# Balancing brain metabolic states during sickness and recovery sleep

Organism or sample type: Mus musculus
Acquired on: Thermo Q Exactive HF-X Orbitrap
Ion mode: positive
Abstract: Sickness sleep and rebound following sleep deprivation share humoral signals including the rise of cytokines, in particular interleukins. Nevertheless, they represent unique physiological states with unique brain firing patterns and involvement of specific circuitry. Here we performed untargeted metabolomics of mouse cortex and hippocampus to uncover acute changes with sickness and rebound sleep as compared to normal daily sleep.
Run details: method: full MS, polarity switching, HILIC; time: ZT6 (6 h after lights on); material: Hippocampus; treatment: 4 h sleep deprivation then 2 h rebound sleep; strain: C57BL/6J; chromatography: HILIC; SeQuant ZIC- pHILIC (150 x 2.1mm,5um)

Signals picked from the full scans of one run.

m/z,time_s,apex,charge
212.1009,925,4.2e5,-
194.0029,925,3.2e5,-
352.8826,925,2.9e5,-
176.9883,926,4.3e5,-
195.1226,928,3.1e5,-
176.9670,929,7.2e5,-
176.9911,929,5.9e5,-
352.9241,929,4.0e5,-
176.9524,930,7.1e5,-
552.8564,930,5.0e5,-
114.0661,931,4.7e6,-
98.9841,931,1.3e6,-
212.1024,931,3.0e5,-
104.0705,932,5.0e6,-
217.9976,934,4.8e6,-
124.0869,934,1.4e6,-
176.9898,934,7.0e5,-
214.9269,934,4.7e5,-
212.0894,934,4.0e5,-
352.9241,935,3.8e5,-
212.0710,935,3.5e5,-
212.1211,935,2.9e5,-
104.0705,938,5.4e6,-
86.0600,938,1.4e6,-
124.0869,938,1.2e6,-
352.9481,938,4.0e5,-
194.0844,939,4.3e6,-
902.8087,939,4.9e5,-
574.8258,940,4.1e5,-
91.0542,941,9.2e5,-
550.8802,943,4.0e6,1
726.8450,943,1.3e6,1
132.1018,944,2.4e6,-
748.8264,944,1.5e6,-
924.7903,944,5.6e5,-
128.9530,944,4.6e5,-
946.7721,944,4.2e5,-
596.8076,944,2.8e5,-
396.8985,945,5.9e6,1
572.8621,945,3.6e6,-
770.8081,945,1.1e6,-
239.9794,945,2.8e5,-
418.8803,946,4.7e6,-
135.1014,946,3.0e6,-
594.8441,946,2.5e6,-
616.8261,946,2.1e6,-
792.7903,946,8.7e5,-
440.8623,947,3.9e6,-
638.8080,947,1.6e6,-
814.7722,947,7.3e5,-
836.7536,947,5.9e5,-
858.7350,947,4.1e5,-
116.0817,947,3.8e5,-
462.8442,948,3.1e6,-
660.7899,948,1.3e6,-
484.8262,948,1.3e6,-
682.7720,948,1.1e6,-
546.8266,948,8.9e5,-
506.8082,948,6.6e5,-
704.7543,948,4.5e5,-
568.8085,948,4.5e5,-
766.7539,948,3.8e5,-
326.8989,948,3.6e5,-
264.8987,949,6.2e6,-
286.8805,949,4.2e6,-
130.0497,949,2.6e6,-
410.8811,949,6.6e5,-
590.7905,949,6.2e5,-
494.8633,949,6.0e5,-
630.8087,949,4.9e5,-
696.7546,949,4.6e5,-
432.8630,949,3.9e5,-
612.7721,949,3.4e5,-
652.7908,949,2.9e5,-
546.8008,949,2.9e5,-
788.7363,949,2.9e5,-
736.7726,949,2.7e5,-
326.8730,950,2.7e6,-
348.8807,950,6.5e5,-
600.8276,950,3.2e5,-
476.8270,950,3.2e5,-
662.8278,950,2.8e5,-
392.8446,952,1.9e6,-
432.8371,952,1.4e6,-
498.8087,952,6.4e5,-
666.7735,952,6.3e5,-
560.8091,952,6.1e5,-
644.7915,952,5.8e5,-
582.7910,952,5.3e5,-
684.8097,952,4.8e5,-
538.8274,952,4.6e5,-
538.8013,952,4.6e5,-
622.8093,952,3.7e5,-
516.8452,952,3.6e5,-
604.7728,952,3.4e5,-
516.8194,952,3.0e5,-
750.7551,952,3.0e5,-
578.8457,953,5.3e5,-
688.7551,953,4.4e5,-
706.7915,953,3.1e5,-
768.7921,953,3.1e5,-
874.7559,953,2.9e5,-
790.7736,953,2.7e5,-
742.8100,954,3.4e5,-
753.8009,954,3.2e5,-
852.7739,954,2.9e5,-
700.8188,955,4.3e5,-
581.8373,955,3.4e5,-
647.8370,955,3.0e5,-
605.8459,955,2.9e5,-
106.9714,956,2.7e6,-
234.0768,956,2.6e6,1
128.9411,956,1.7e6,-
128.9641,956,1.3e6,-
168.9486,956,7.9e5,-
727.8199,956,4.7e5,-
472.8274,956,4.3e5,-
202.9244,956,3.9e5,-
168.9411,956,3.7e5,-
466.8547,956,3.0e5,-
550.8371,956,2.9e5,-
216.0663,956,2.9e5,-
711.8100,956,2.7e5,-
128.9645,957,1.4e6,-
261.9613,957,8.9e5,-
738.8107,957,5.9e5,-
212.0326,957,4.9e5,-
747.8289,957,4.1e5,-
811.8014,957,3.8e5,-
128.9596,957,3.4e5,-
665.8192,957,2.9e5,-
616.8369,957,2.9e5,-
282.9092,957,2.9e5,-
780.8019,957,2.7e5,-
552.8099,958,3.6e6,1
105.0423,958,3.2e6,-
128.9568,958,1.3e6,-
716.8288,958,1.1e6,1
654.8285,958,9.8e5,-
674.8378,958,7.1e5,-
685.8285,958,6.9e5,-
676.8104,958,6.2e5,-
705.8374,958,6.0e5,-
698.7664,958,4.7e5,-
454.8448,958,4.6e5,-
612.8372,958,4.1e5,-
906.7756,958,4.0e5,-
623.8282,958,3.7e5,-
764.7380,958,3.6e5,-
234.9103,958,3.2e5,-
760.7926,958,3.0e5,-
937.7758,958,2.7e5,-
627.8279,958,2.7e5,-
718.8022,958,2.7e5,-
234.8881,958,2.7e5,-
208.9384,959,4.0e6,-
526.8827,959,2.4e6,1
424.8637,959,2.3e6,-
658.7739,959,1.4e6,-
570.8463,959,1.3e6,-
530.8279,959,1.2e6,-
393.8637,959,7.3e5,-
884.7929,959,7.0e5,-
698.7921,959,6.7e5,-
590.8554,959,6.4e5,-
663.8466,959,6.2e5,-
758.8196,959,5.9e5,-
314.9022,959,5.6e5,-
782.7747,959,5.5e5,-
499.8274,959,5.2e5,-
720.7741,959,5.0e5,-
643.8376,959,4.9e5,-
864.7844,959,3.9e5,-
539.8460,959,3.2e5,-
360.8779,959,3.2e5,-
789.8196,959,3.1e5,-
603.8192,959,3.0e5,-
804.7561,959,3.0e5,-
680.8101,959,2.9e5,-
853.7932,959,2.9e5,-
656.8010,959,2.8e5,-
528.8550,959,2.8e5,-
296.9178,961,5.8e6,1
318.8997,961,5.6e6,1
486.8382,961,4.9e6,1
358.9180,961,3.6e6,1
380.8998,961,3.3e6,1
402.8819,961,1.9e6,-
252.9280,961,1.9e6,-
592.8023,961,1.6e6,-
548.8645,961,1.5e6,1
486.8640,961,1.4e6,-
508.8461,961,1.1e6,-
442.9003,961,1.0e6,-
610.8648,961,9.7e5,-
358.8920,961,9.6e5,-
614.8101,961,9.5e5,-
636.7921,961,8.9e5,-
592.8280,961,8.8e5,-
621.8555,961,8.6e5,-
800.8111,961,7.6e5,-
435.8548,961,7.0e5,-
466.8420,961,6.8e5,-
579.8643,961,6.7e5,-
370.8628,961,6.5e5,-
694.8469,961,5.7e5,-
822.7936,961,5.2e5,-
413.8599,961,5.1e5,-
601.8461,961,5.0e5,-
413.8726,961,5.0e5,-
559.8553,961,4.7e5,-
147.9980,961,4.6e5,-
541.8189,961,4.4e5,-
696.8193,961,3.9e5,-
605.7917,961,3.3e5,-
926.7839,961,3.3e5,-
707.8104,961,3.2e5,-
68.7263,961,3.0e5,-
669.8184,961,3.0e5,-
561.8283,961,2.9e5,-
497.8550,961,2.9e5,-
537.8733,961,2.8e5,-
778.8290,961,2.8e5,-
212.9357,962,2.6e6,-
184.9198,962,2.2e6,-
632.8465,962,1.4e6,-
464.8823,962,1.1e6,-
157.0835,962,6.5e5,-
769.8111,962,4.8e5,-
875.7749,962,3.7e5,-
842.8019,962,3.5e5,-
506.8734,962,2.7e5,-
128.9647,963,1.6e6,-
234.9110,963,3.0e5,-
168.9629,963,2.8e5,-
104.0082,963,2.7e5,-
128.9457,964,2.8e5,-
86.9086,965,2.9e5,-
356.8554,966,2.8e6,-
160.9012,966,2.6e6,-
396.8479,966,1.9e6,-
462.8195,966,1.3e6,-
84.9112,966,7.7e5,-
502.8119,966,7.6e5,-
568.7837,966,7.5e5,-
334.8735,966,7.3e5,-
94.9294,966,5.7e5,-
608.7761,966,3.3e5,-
674.7473,966,2.7e5,-
290.8838,967,4.2e6,-
302.8545,967,8.2e5,-
312.8916,967,8.1e5,-
290.9096,967,7.9e5,-
224.9123,967,5.8e5,-
342.8468,967,5.5e5,-
408.8185,967,5.0e5,-
228.9096,967,4.6e5,-
186.9180,967,4.6e5,-
374.8919,967,4.5e5,-
542.8565,967,4.4e5,-
252.8894,967,4.2e5,-
396.8738,967,4.0e5,-
448.8112,967,3.1e5,-
440.8376,967,3.0e5,-
268.9020,967,3.0e5,-
418.8557,967,2.7e5,-
258.8907,968,2.3e6,-
280.8725,968,1.4e6,-
372.8294,968,1.3e6,-
412.8218,968,9.5e5,-
478.7936,968,9.0e5,-
518.7860,968,5.2e5,-
558.8304,968,2.7e5,-
266.8653,970,4.0e6,-
306.8577,970,2.3e6,-
388.8032,970,1.1e6,-
428.7958,970,7.0e5,-
318.8282,970,5.5e5,-
328.8656,970,4.9e5,-
350.8476,970,4.6e5,-
268.8634,970,4.6e5,-
358.8209,970,4.5e5,-
308.8557,970,3.0e5,-
238.9069,970,2.9e5,-
200.8937,971,5.0e6,-
236.9089,971,3.9e6,-
135.1015,971,2.9e6,-
322.8316,971,1.6e6,-
122.9454,971,1.3e6,-
296.8465,971,1.0e6,-
80.9537,971,9.9e5,-
404.7772,971,9.7e5,-
444.7697,971,6.1e5,-
202.8919,971,6.1e5,-
306.8836,971,5.3e5,-
144.9296,971,4.8e5,-
324.8298,971,3.4e5,-
366.8213,971,3.4e5,-
374.7947,971,3.3e5,-
244.8835,971,3.2e5,-
282.8392,972,3.7e6,-
274.8646,972,2.1e6,-
338.8056,972,1.5e6,-
284.8373,972,6.4e5,-
334.8021,972,6.0e5,-
344.8394,972,5.7e5,-
382.7953,972,4.5e5,-
526.7154,972,4.2e5,-
460.7436,972,4.0e5,-
252.0484,972,3.6e5,-
542.6895,972,3.3e5,-
390.7685,972,3.1e5,-
276.8627,972,3.0e5,-
444.7956,972,2.7e5,-
590.7783,972,2.7e5,-
216.8677,973,4.4e6,-
312.8204,973,1.1e6,-
322.8575,973,1.1e6,-
420.7511,973,9.3e5,-
260.8574,973,5.9e5,-
350.7761,973,5.6e5,-
606.7523,973,4.6e5,-
340.8038,973,4.0e5,-
422.8136,973,3.9e5,-
476.7175,973,3.5e5,-
176.8697,973,3.1e5,-
558.6633,973,3.0e5,-
79.9896,974,5.1e6,1
298.8132,974,4.5e6,-
354.7794,974,1.7e6,-
300.8113,974,1.1e6,-
436.7251,974,1.1e6,-
218.8658,974,8.7e5,-
360.8133,974,7.0e5,-
356.7776,974,5.4e5,-
622.7261,974,5.4e5,-
398.7692,974,4.9e5,-
492.6915,974,4.4e5,-
406.7426,974,4.0e5,-
460.7695,974,3.9e5,-
560.7260,974,3.4e5,-
498.7255,974,3.1e5,-
438.7230,975,4.6e5,-
574.6372,975,3.7e5,-
660.6820,975,3.3e5,-
522.7701,975,3.0e5,-
536.6814,975,2.8e5,-
94.9220,976,6.4e5,-
94.9324,976,2.9e5,-
338.8316,977,3.5e6,-
376.7873,977,1.8e6,-
276.8313,977,1.7e6,-
238.8754,977,1.3e6,-
438.7877,977,1.2e6,-
372.7515,977,1.0e6,-
414.7432,977,9.3e5,-
340.8296,977,9.0e5,-
378.7854,977,6.5e5,-
454.6968,977,6.5e5,-
98.9258,977,4.1e5,-
440.7857,977,4.1e5,-
318.7832,977,3.9e5,-
478.7415,977,3.7e5,-
540.7418,977,3.5e5,-
510.6635,977,2.8e5,-
79.9896,979,5.9e6,1
232.8416,979,3.9e6,-
370.7534,979,2.5e6,-
132.1018,979,2.3e6,-
452.6989,979,1.3e6,-
234.8397,979,1.1e6,-
180.8714,979,1.1e6,-
243.9805,979,9.6e5,-
254.8808,979,9.4e5,-
476.7435,979,8.2e5,-
538.7439,979,6.6e5,-
576.6998,979,5.7e5,1
278.8293,979,5.0e5,-
640.6980,979,5.0e5,-
676.6558,979,4.9e5,1
368.7482,979,3.4e5,-
240.8735,979,3.1e5,-
290.8385,980,4.1e6,-
638.7000,980,9.8e5,-
140.9175,980,8.4e5,-
176.8800,980,6.2e5,-
330.7924,980,5.1e5,-
590.6109,980,4.8e5,-
232.0403,980,4.7e5,-
146.1651,980,4.6e5,-
552.6555,980,4.4e5,-
416.7411,980,3.9e5,-
592.6090,980,2.8e5,-
508.6657,981,5.4e5,-
94.9281,981,5.1e5,-
176.8716,981,4.9e5,-
514.6994,981,4.5e5,-
176.8944,981,4.0e5,-
94.9316,981,3.9e5,-
277.0946,981,3.7e5,-
